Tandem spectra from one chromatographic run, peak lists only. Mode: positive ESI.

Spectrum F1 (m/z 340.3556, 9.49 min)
m/z 95.0846 0.196, 98.0992 0.076, 111.1089 0.077, 125.1240 0.077, 135.0146 0.073, 159.0325 0.064, 167.1649 0.059, 181.0806 0.056, 210.2260 0.064, 228.2855 0.059, 284.3022 0.060, 322.3499 1.000, 323.2582 0.059, 323.3552 0.196, 324.3468 0.058, 338.3773 0.066.

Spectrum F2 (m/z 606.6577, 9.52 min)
m/z 109.1081 0.020, 123.0437 0.014, 131.0778 0.016, 147.1163 0.014, 207.1354 0.013, 242.2444 0.016, 267.2664 0.142, 268.2708 0.039, 282.3198 0.028, 284.3334 0.049, 296.3287 0.057, 296.3636 0.021, 297.1386 0.017, 310.3147 0.042, 319.2289 0.021, 323.2029 0.020, 323.3380 0.062, 324.3344 0.017, 325.1924 0.014, 338.3737 0.027, 340.3966 0.017, 352.3911 0.103, 353.4069 0.019, 354.3718 0.022, 357.3977 0.027, 392.4251 0.014, 496.2608 0.015, 576.5347 0.013, 590.6585 0.033, 591.6561 0.013, 603.5386 0.016, 604.4331 0.015, 604.5026 0.025, 604.6398 0.038, 604.7053 0.020, 606.6564 1.000.

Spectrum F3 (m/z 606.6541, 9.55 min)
m/z 95.0889 0.027, 99.0800 0.025, 102.0417 0.020, 155.1831 0.020, 165.0891 0.021, 207.1785 0.020, 213.1723 0.024, 233.0343 0.021, 267.2665 0.106, 270.3152 0.032, 282.3097 0.048, 284.3267 0.070, 296.3311 0.081, 306.2468 0.022, 323.3280 0.076, 325.3314 0.023, 326.2065 0.024, 326.3697 0.025, 327.0741 0.025, 327.3329 0.020, 338.3876 0.030, 340.3903 0.054, 352.3857 0.061, 377.3293 0.020, 383.1407 0.072, 439.2066 0.131, 440.2020 0.026, 495.2676 0.281, 496.2723 0.054, 497.2850 0.021, 511.5241 0.022, 551.3107 0.032, 588.6024 0.022, 603.4160 0.030, 604.6443 0.037, 606.6546 1.000.

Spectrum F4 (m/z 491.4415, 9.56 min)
m/z 97.1036 0.030, 100.0783 0.031, 135.0635 0.024, 181.0169 0.028, 221.0517 0.028, 242.2881 0.027, 266.2646 0.032, 270.3174 0.035, 274.2452 0.029, 338.1226 0.026, 348.2665 0.025, 489.3408 0.040, 489.3853 0.028, 489.4244 0.202, 491.4391 1.000.

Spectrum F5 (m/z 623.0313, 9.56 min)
m/z 248.9780 0.036, 287.9447 0.043, 289.9441 0.053, 292.9184 0.033, 300.2856 0.049, 300.3246 0.120, 301.3249 0.054, 309.9483 0.042, 311.9364 0.039, 329.9561 0.046, 331.9525 0.128, 351.9537 0.103, 353.9476 0.056, 354.9328 0.035, 373.9597 0.037, 393.9668 0.187, 395.9618 0.063, 413.9731 0.127, 415.9651 0.127, 455.9848 0.158, 456.9931 0.043, 457.9826 0.045, 475.9855 0.169, 477.9847 0.395, 478.9855 0.062, 540.0042 0.854, 541.0065 0.157, 542.0115 0.039, 558.0112 0.249, 604.6437 0.036, 620.7012 0.571, 621.4976 0.033, 623.0318 1.000.

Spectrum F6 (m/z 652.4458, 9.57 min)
m/z 121.1028 0.066, 125.0965 0.050, 135.1212 0.053, 153.0914 0.065, 153.1235 0.054, 156.1846 0.053, 163.1489 0.070, 209.1384 0.069, 227.2022 0.052, 229.0763 0.062, 267.1628 0.051, 309.1539 0.068, 310.3563 0.060, 311.3214 0.052, 341.3135 0.055, 353.3016 0.058, 354.3843 0.052, 372.3672 0.051, 373.3844 0.054, 383.1443 0.199, 397.4365 0.056, 408.3272 0.063, 439.2043 0.305, 440.2079 0.076, 495.2643 1.000, 496.2621 0.337, 497.2807 0.099, 551.3270 0.314, 552.3301 0.195, 607.3960 0.242, 608.3989 0.132, 648.6974 0.058, 648.7410 0.162, 649.7499 0.188, 650.5059 0.080, 650.7071 0.167.

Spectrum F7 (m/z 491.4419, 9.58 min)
m/z 169.0917 0.027, 211.2040 0.025, 236.1491 0.022, 285.8370 0.024, 321.2251 0.029, 326.8045 0.037, 338.9162 0.024, 374.2917 0.029, 471.3936 0.024, 488.3513 0.035, 489.4273 0.100, 491.4392 1.000.

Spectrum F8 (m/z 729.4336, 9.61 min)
m/z 120.9645 0.022, 173.0936 0.022, 175.1111 0.058, 201.1247 0.122, 219.0014 0.041, 233.1515 0.204, 234.1510 0.032, 278.0132 0.029, 317.2030 0.020, 415.2115 0.021, 441.2143 0.096, 442.2105 0.031, 497.2722 1.000, 498.2778 0.350, 499.2818 0.050, 501.3574 0.057, 597.4738 0.030, 599.3276 0.029, 600.3302 0.022, 613.4761 0.049, 614.4810 0.021, 729.4272 0.038.

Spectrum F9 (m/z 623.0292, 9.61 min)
m/z 206.9680 0.046, 267.9416 0.038, 269.9285 0.048, 274.9260 0.045, 287.9425 0.038, 289.9424 0.096, 290.0122 0.047, 300.2865 0.042, 300.3241 0.108, 311.9460 0.047, 331.9525 0.134, 333.9360 0.041, 340.3883 0.039, 349.9636 0.038, 351.9594 0.090, 353.9499 0.081, 371.9618 0.040, 373.9608 0.059, 391.9663 0.044, 393.9666 0.309, 413.9774 0.198, 414.9518 0.040, 415.9648 0.140, 455.9845 0.231, 456.9846 0.043, 457.9749 0.046, 475.9896 0.266, 477.9850 0.460, 478.9878 0.040, 540.0010 1.000, 540.9985 0.135, 558.0118 0.354, 559.0146 0.058, 620.6229 0.054, 620.6982 0.699, 623.0268 0.845.

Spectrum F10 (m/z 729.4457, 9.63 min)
m/z 119.0923 0.022, 120.9685 0.032, 201.1320 0.068, 219.0084 0.022, 233.1602 0.280, 233.2386 0.025, 234.1606 0.043, 239.2480 0.028, 278.0206 0.046, 291.0409 0.033, 291.2363 0.024, 303.1085 0.024, 313.2886 0.025, 317.2181 0.022, 367.2758 0.022, 415.2271 0.033, 416.2264 0.028, 433.2293 0.021, 441.2278 0.111, 479.3725 0.026, 497.2908 1.000, 498.2927 0.227, 499.3011 0.029, 501.3727 0.075, 502.3756 0.043, 515.3074 0.035, 538.3037 0.025, 575.5051 0.042, 576.5217 0.024, 597.4828 0.031, 598.5239 0.025, 599.3560 0.056, 600.3793 0.024, 613.4911 0.070, 614.4996 0.025, 729.4455 0.047.

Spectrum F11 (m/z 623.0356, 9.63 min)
m/z 288.9048 0.086, 289.9275 0.117, 290.9308 0.112, 300.3077 0.168, 300.3338 0.143, 311.9474 0.108, 331.9370 0.110, 351.9365 0.103, 352.0493 0.075, 374.0037 0.099, 393.9458 0.204, 394.0020 0.234, 394.9729 0.071, 395.9295 0.082, 395.9800 0.082, 413.9492 0.125, 415.9959 0.220, 455.9536 0.164, 455.9918 0.240, 457.9245 0.080, 458.0044 0.233, 475.9676 0.266, 476.0310 0.240, 477.0205 0.113, 477.9753 0.358, 478.0099 0.390, 479.0035 0.080, 540.0178 0.950, 540.0770 0.342, 541.0295 0.180, 557.9843 0.270, 558.0395 0.441, 559.0747 0.080, 620.6074 0.147, 620.7140 0.804, 623.0430 1.000.

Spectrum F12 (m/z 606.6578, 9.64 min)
m/z 138.1014 0.233, 142.0812 0.157, 183.1641 0.187, 184.0687 0.160, 193.1158 0.236, 198.2254 0.165, 223.1759 0.195, 267.2205 0.342, 267.2789 0.366, 284.3114 0.423, 284.3546 0.331, 286.2787 0.146, 296.2805 0.287, 296.3423 0.295, 300.2906 0.149, 310.3344 0.146, 323.3410 1.000, 324.2924 0.171, 328.2648 0.247, 328.3642 0.154, 328.3911 0.184, 338.3600 0.195, 340.2617 0.165, 353.2865 0.160, 356.3696 0.152, 366.3886 0.144, 401.2278 0.179, 475.2394 0.179, 520.5833 0.146, 590.6619 0.314, 604.1371 0.152, 604.2557 0.144, 604.6577 0.553, 604.7744 0.241.

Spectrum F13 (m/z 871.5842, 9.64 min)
m/z 146.9857 0.060, 155.0836 0.061, 171.1624 0.079, 207.0575 0.057, 208.1830 0.061, 224.0625 0.063, 230.9269 0.067, 239.2473 0.065, 293.2296 0.056, 297.1859 0.075, 317.2056 0.064, 533.0880 0.087, 533.1578 0.087, 533.2272 0.315, 533.2806 0.309, 534.1931 0.077, 534.2695 0.151, 534.2990 0.156, 535.2444 0.146, 535.2912 0.090, 592.1112 0.122, 592.1784 0.150, 592.2214 0.164, 592.2576 0.210, 592.3010 0.313, 592.3204 0.312, 593.1243 0.099, 593.2546 0.661, 593.3138 1.000, 594.2573 0.329, 594.3260 0.312, 595.2755 0.056, 595.3165 0.102, 639.3817 0.062, 757.5011 0.062, 853.6785 0.071.

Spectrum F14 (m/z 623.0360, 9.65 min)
m/z 125.9931 0.049, 247.9352 0.040, 265.9404 0.038, 269.9380 0.051, 287.9502 0.038, 289.9460 0.084, 290.9329 0.038, 291.9402 0.058, 300.3221 0.163, 301.3289 0.050, 309.9578 0.076, 311.9462 0.071, 331.9568 0.125, 351.9588 0.110, 371.9654 0.070, 393.9729 0.271, 394.9561 0.040, 394.9749 0.045, 395.9538 0.038, 411.9756 0.039, 413.9778 0.142, 415.9754 0.135, 455.9829 0.284, 457.9855 0.133, 475.9943 0.359, 476.9922 0.051, 477.9898 0.446, 478.9851 0.070, 493.9947 0.055, 540.0069 1.000, 541.0032 0.148, 558.0133 0.327, 559.0157 0.061, 605.6478 0.042, 620.7052 0.458, 623.0311 0.991.

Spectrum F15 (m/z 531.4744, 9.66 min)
m/z 97.1037 0.028, 161.0678 0.020, 215.1058 0.019, 239.0822 0.021, 278.2874 0.026, 284.3350 0.062, 323.1046 0.018, 487.3538 0.022, 510.4700 0.019, 521.9139 0.019, 529.3721 0.035, 529.4619 0.303, 531.4730 1.000.

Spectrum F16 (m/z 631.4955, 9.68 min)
m/z 324.2080 0.029, 362.1885 0.061, 418.2487 0.276, 419.2553 0.061, 474.3117 1.000, 475.3155 0.313, 476.3178 0.060, 530.3753 0.797, 531.3811 0.259, 532.3819 0.040, 586.4388 0.388, 587.4410 0.175, 588.4448 0.031.

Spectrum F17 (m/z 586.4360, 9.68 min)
m/z 111.1126 0.029, 282.1534 0.033, 282.2717 0.020, 286.1448 0.023, 306.1259 0.057, 362.1438 0.023, 362.1861 0.202, 418.2488 0.451, 419.2510 0.092, 420.2606 0.034, 474.2361 0.022, 474.3127 1.000, 474.3877 0.020, 475.3191 0.260, 476.3167 0.030, 530.3738 0.265, 531.3815 0.059, 532.3590 0.024, 584.6079 0.024, 586.4364 0.075.

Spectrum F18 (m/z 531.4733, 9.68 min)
m/z 147.1212 0.051, 179.0639 0.059, 207.0917 0.046, 207.1075 0.057, 270.3130 0.054, 281.1599 0.052, 284.3316 0.058, 299.0823 0.049, 334.8057 0.053, 463.4624 0.053, 475.3463 0.053, 523.0427 0.044, 529.3707 0.063, 529.4583 0.516, 529.5536 0.048, 531.4716 1.000.

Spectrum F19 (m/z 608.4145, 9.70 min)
m/z 242.1340 0.022, 249.1835 0.021, 267.2678 0.026, 282.3163 0.023, 296.3277 0.029, 323.3150 0.025, 323.3363 0.060, 328.3555 0.076, 329.3598 0.026, 340.3920 0.058, 352.3973 0.023, 356.3865 0.028, 590.6422 0.020, 605.4172 0.039, 606.5046 0.020, 606.6568 1.000, 608.4233 0.562.

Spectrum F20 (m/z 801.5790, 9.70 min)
m/z 181.0408 0.179, 195.0895 0.094, 209.1006 0.090, 240.0555 0.141, 247.1244 0.122, 265.1366 0.243, 317.1967 0.097, 335.2209 0.142, 369.3492 0.100, 377.2278 0.121, 377.2616 0.105, 378.2612 0.116, 407.1856 0.094, 461.3521 0.145, 467.3770 0.160, 489.3127 0.170, 489.3488 0.240, 505.3435 0.140, 527.3149 0.088, 533.3836 0.132, 543.3624 0.131, 545.3386 0.104, 561.3732 0.180, 589.4390 0.195, 603.4052 0.096, 617.4130 0.102, 661.4600 0.131, 685.4722 0.096, 713.4910 1.000, 714.5026 0.434, 715.4824 0.236, 783.5744 0.358, 784.5751 0.242, 785.6201 0.101, 799.5624 0.087, 801.5842 0.520.

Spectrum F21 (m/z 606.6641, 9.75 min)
m/z 95.0866 0.207, 109.1047 0.190, 123.1042 0.165, 126.0994 0.174, 161.0904 0.174, 176.0875 0.165, 177.0886 0.168, 193.0758 0.202, 217.1125 0.190, 247.1117 0.171, 267.1784 0.280, 267.2692 0.784, 269.1689 0.190, 282.2542 0.213, 284.3278 0.314, 285.3423 0.297, 296.3061 0.227, 296.3326 0.720, 298.3291 0.224, 323.3245 0.753, 324.3289 0.372, 326.3790 0.230, 327.3859 0.199, 328.3356 0.524, 340.3728 0.345, 352.3878 0.437, 354.3523 0.160, 354.4044 0.238, 390.3601 0.176, 569.3807 0.289, 590.6516 0.364, 591.6432 0.199, 603.4869 0.213, 604.4052 0.230, 604.6059 0.190, 604.6653 1.000.

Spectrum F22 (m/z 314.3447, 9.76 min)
m/z 100.1134 0.030, 114.1321 0.053, 156.1754 0.021, 170.1878 0.039, 184.2055 0.041, 198.2142 0.035, 226.2503 0.141, 227.2559 0.041, 240.2669 0.051, 241.2723 0.022, 244.2627 0.025, 254.2837 0.026, 255.2882 0.022, 268.2763 0.026, 268.3052 0.064, 282.3141 1.000, 283.3169 0.163, 284.3236 0.035, 312.3629 0.021.

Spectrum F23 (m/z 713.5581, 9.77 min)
m/z 98.9885 0.026, 144.9837 0.022, 149.1336 0.023, 173.0957 0.027, 173.1197 0.028, 175.1411 0.027, 177.1298 0.027, 181.0865 0.021, 209.0880 0.034, 271.1644 0.025, 303.2419 0.026, 363.1768 0.025, 377.1855 0.024, 378.3125 0.025, 388.2238 0.022, 411.0329 0.030, 415.2919 0.026, 433.3069 1.000, 434.3178 0.307, 435.3333 0.078, 437.1456 0.021, 437.2096 0.021, 471.3790 0.021, 479.1799 0.027, 497.2622 0.052, 497.3021 0.031, 499.3982 0.022, 597.5105 0.023, 669.4216 0.059, 670.4090 0.043, 671.3194 0.028, 682.5417 0.021, 695.5625 0.036, 710.5231 0.021, 713.5509 0.380.

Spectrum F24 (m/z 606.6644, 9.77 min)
m/z 135.1228 0.031, 159.0093 0.026, 260.2465 0.024, 265.1742 0.024, 267.2658 0.095, 268.2744 0.036, 270.3147 0.073, 275.1707 0.027, 278.2415 0.030, 282.3204 0.051, 294.2789 0.040, 296.3274 0.072, 298.3437 0.039, 300.3204 0.028, 323.3262 0.088, 324.2778 0.026, 324.3416 0.040, 326.3748 0.027, 328.3718 0.035, 338.3717 0.026, 340.3837 0.043, 352.3586 0.040, 352.4105 0.041, 353.2630 0.031, 354.4005 0.055, 356.3956 0.024, 370.3654 0.064, 444.3055 0.026, 459.4854 0.026, 543.4124 0.023, 562.4930 0.026, 590.6630 0.081, 603.6326 0.023, 604.4963 0.024, 604.6507 0.086, 606.6554 1.000.

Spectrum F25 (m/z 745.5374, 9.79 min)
m/z 99.0755 0.026, 100.0841 0.021, 149.0605 0.022, 215.1482 0.022, 225.1106 0.035, 317.2121 0.026, 333.2002 0.045, 335.2182 0.556, 336.1775 0.025, 336.2267 0.088, 377.3215 0.027, 433.3063 1.000, 434.3107 0.350, 435.3151 0.083, 449.3076 0.033, 492.3266 0.020, 497.2720 0.079, 498.2630 0.022, 508.3730 0.021, 571.5175 0.021, 605.4154 0.022, 616.4465 0.021, 617.4349 0.031, 641.4139 0.030, 657.4478 0.114, 658.4474 0.029, 659.4545 0.044, 727.5274 0.027, 728.5242 0.042, 743.5359 0.029, 745.5369 0.552.

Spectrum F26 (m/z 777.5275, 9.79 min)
m/z 95.0766 0.044, 109.1046 0.066, 137.0218 0.060, 152.1512 0.046, 203.1051 0.046, 221.1235 0.043, 263.1543 0.045, 307.1827 0.061, 351.2067 0.080, 368.1910 0.054, 379.3219 0.052, 409.2386 0.043, 411.3531 0.050, 433.3101 1.000, 434.3152 0.247, 435.3088 0.076, 449.2704 0.057, 449.2997 0.050, 492.3237 0.203, 492.3982 0.061, 493.3270 0.173, 505.3308 0.217, 519.3405 0.074, 524.3611 0.046, 561.3834 0.055, 575.4154 0.108, 576.3958 0.077, 617.4174 0.060, 618.4584 0.044, 619.4418 0.048, 632.4476 0.065, 643.4224 0.048, 661.4564 0.211, 662.4374 0.047, 775.5577 0.074, 777.5304 0.214.

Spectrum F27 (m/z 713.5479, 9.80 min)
m/z 119.0202 0.061, 133.0988 0.036, 142.0816 0.032, 160.1227 0.039, 163.1160 0.029, 173.0059 0.039, 211.1389 0.032, 214.0711 0.029, 214.1471 0.039, 256.1494 0.029, 257.1117 0.032, 260.1477 0.030, 316.1706 0.029, 327.1987 0.032, 365.1925 0.030, 369.3057 0.031, 378.3083 0.038, 385.3403 0.031, 393.3269 0.041, 433.2147 0.131, 433.3028 1.000, 433.3866 0.195, 434.3089 0.322, 434.3624 0.096, 435.3096 0.053, 451.2217 0.031, 461.2092 0.042, 493.3866 0.029, 496.2115 0.029, 497.2719 0.047, 503.3022 0.030, 509.2273 0.030, 578.4812 0.048, 599.5245 0.032, 646.3777 0.030, 669.4321 0.043.

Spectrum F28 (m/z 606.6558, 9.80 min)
m/z 95.0842 0.018, 123.1194 0.014, 151.1480 0.018, 177.0976 0.018, 203.1807 0.019, 207.1079 0.017, 237.1157 0.020, 267.2675 0.074, 268.2733 0.017, 270.3128 0.017, 281.1376 0.014, 282.2708 0.014, 284.3259 0.017, 286.3049 0.019, 295.1388 0.014, 295.3041 0.014, 296.3354 0.057, 300.3267 0.018, 303.2976 0.014, 321.2765 0.015, 323.3263 0.077, 326.3273 0.014, 328.3540 0.028, 339.3758 0.019, 350.3731 0.015, 352.3882 0.042, 357.3827 0.017, 489.3767 0.014, 497.2755 0.016, 547.4536 0.014, 590.6559 0.023, 592.6263 0.014, 604.6644 0.075, 606.6540 1.000.

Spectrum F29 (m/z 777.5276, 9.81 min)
m/z 121.0604 0.032, 121.1034 0.038, 125.1292 0.069, 249.1068 0.053, 251.1294 0.077, 324.2812 0.040, 367.1891 0.046, 389.2422 0.042, 433.2577 0.051, 433.3098 1.000, 434.3069 0.188, 435.3103 0.047, 463.2224 0.032, 491.3804 0.052, 492.2758 0.043, 492.3216 0.335, 493.3223 0.141, 505.3264 0.291, 506.3335 0.076, 519.3448 0.074, 523.3342 0.045, 524.2939 0.061, 533.3687 0.039, 535.3749 0.040, 575.4091 0.067, 576.4158 0.061, 577.4261 0.040, 605.4111 0.043, 631.4056 0.038, 643.4418 0.037, 644.4421 0.036, 660.4389 0.035, 661.4416 0.106, 662.4438 0.062, 690.4592 0.040, 777.5330 0.204.

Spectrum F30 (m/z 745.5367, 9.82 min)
m/z 99.0822 0.087, 109.1021 0.078, 184.0733 0.067, 189.1277 0.051, 198.0466 0.087, 247.1748 0.143, 269.1372 0.052, 305.2600 0.056, 309.1729 0.054, 315.1907 0.051, 317.2149 0.060, 335.2193 0.715, 336.2229 0.061, 377.3228 0.081, 433.3096 1.000, 434.3117 0.403, 435.3079 0.126, 441.2100 0.078, 449.3051 0.069, 467.3712 0.051, 497.2767 0.811, 498.2805 0.302, 524.3237 0.051, 535.3543 0.059, 617.3500 0.054, 617.4229 0.131, 618.4301 0.153, 657.4501 0.088, 701.4211 0.053, 701.4585 0.083, 702.4312 0.078, 727.5339 0.154, 743.4679 0.067, 743.5282 0.084, 743.6165 0.053, 745.5369 0.771.

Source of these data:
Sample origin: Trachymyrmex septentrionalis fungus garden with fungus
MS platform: maXis
Sample: extract: dichloromethane-methanol 2:1; strain: JKS1884; method: C18 reverse phase, ESI positive, maXis Q-TOF; material: fungus garden
Dataset: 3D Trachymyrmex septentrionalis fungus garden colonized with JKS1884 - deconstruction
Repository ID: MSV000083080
